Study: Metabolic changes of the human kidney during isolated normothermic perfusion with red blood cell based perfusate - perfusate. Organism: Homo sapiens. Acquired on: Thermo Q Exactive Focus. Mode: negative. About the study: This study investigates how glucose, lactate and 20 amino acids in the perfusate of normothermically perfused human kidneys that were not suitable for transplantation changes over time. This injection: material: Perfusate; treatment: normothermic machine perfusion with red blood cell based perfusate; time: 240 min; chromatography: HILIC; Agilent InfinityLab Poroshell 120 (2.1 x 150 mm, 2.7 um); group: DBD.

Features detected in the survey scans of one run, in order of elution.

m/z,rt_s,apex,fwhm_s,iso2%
89.002,333,1.3e5,6,-
148.989,333,7.8e4,5,-
125.001,333,7.0e4,37,-
183.069,333,2.5e5,34,-
379.120,333,1.3e5,50,-
180.078,333,6.6e4,254,-
164.091,333,5.7e4,297,-
378.117,333,5.4e4,34,-
157.011,333,5.1e4,95,-
216.014,333,3.5e4,41,-
93.035,334,5.7e4,39,-
289.989,334,4.0e4,18,-
151.061,334,1.4e5,64,-
172.088,334,1.3e5,265,-
151.990,334,5.7e4,54,-
287.989,334,3.9e4,33,-
191.062,335,2.8e5,38,-
128.011,335,4.9e4,45,-
118.927,335,4.0e4,11,-
129.019,335,3.8e4,18,-
148.970,335,3.4e4,7,-
150.111,335,3.1e4,18,-
187.019,335,4.3e4,39,-
83.025,335,3.7e4,3,-
217.956,335,2.9e4,22,-
84.009,335,2.6e5,317,-
288.986,335,1.2e5,40,-
376.110,336,1.7e5,43,-
145.050,336,4.7e4,89,-
162.913,336,4.7e4,75,-
159.075,336,9.4e4,242,-
291.996,336,9.3e4,34,-
92.058,336,9.6e4,9,-
91.008,336,3.2e4,29,-
203.045,337,1.7e5,37,-
175.124,337,7.7e4,283,-
213.004,337,5.6e4,48,-
137.035,337,4.0e4,5,-
93.038,337,4.0e4,20,-
207.058,337,1.7e5,35,-
118.031,337,1.0e5,43,-
105.019,337,4.9e4,44,-
221.012,337,3.7e4,22,-
184.073,337,1.8e5,30,-
202.041,337,1.7e5,36,-
158.956,337,1.0e5,263,-
146.983,338,2.3e5,57,-
92.011,338,1.0e5,12,-
129.017,338,5.4e4,113,-
90.005,338,3.4e4,19,-
190.956,338,3.2e4,13,-
214.946,338,4.3e4,24,-
206.055,339,1.2e5,29,-
188.022,339,1.3e5,42,-
173.034,339,1.1e5,50,-
174.002,339,1.1e5,57,-
177.012,339,9.5e4,60,-
137.035,339,3.1e4,2,-
89.002,339,1.3e5,6,-
185.076,340,2.9e5,30,-
205.051,340,1.5e5,37,-
118.005,340,5.1e4,215,-
133.031,340,4.6e4,80,-
134.080,340,4.0e4,271,-
90.051,340,3.7e4,12,-
136.899,340,3.2e4,29,-
117.034,340,3.2e4,21,-
89.047,340,1.2e5,4,-
253.119,340,3.5e4,28,-
185.012,340,1.6e5,45,-
115.021,340,1.1e5,38,-
116.024,340,4.5e4,13,-
171.831,341,9.1e4,127,-
194.093,341,6.4e4,229,-
161.072,341,5.6e4,52,-
138.037,341,4.9e4,26,-
137.035,341,4.3e4,3,-
89.046,341,1.0e5,5,-
377.113,341,7.4e4,39,-
147.986,342,7.4e4,50,-
175.005,342,4.0e4,34,-
151.051,343,2.8e5,327,-
169.834,343,1.7e5,130,-
207.139,343,3.0e4,37,-
186.015,343,5.3e4,42,-
191.107,343,4.0e4,102,-
92.010,343,8.5e4,6,-
270.975,343,3.6e4,16,-
167.837,344,1.5e5,117,-
89.047,344,1.1e5,2,-
149.983,344,2.9e4,31,-
92.057,345,9.1e4,9,-
163.008,345,4.4e4,79,-
251.115,345,3.7e4,30,-
170.082,346,4.1e4,38,-
245.093,346,1.1e5,26,-
92.011,347,8.4e4,6,-
220.022,347,3.6e4,34,-
89.002,348,9.3e4,8,-
118.927,349,4.1e4,29,-
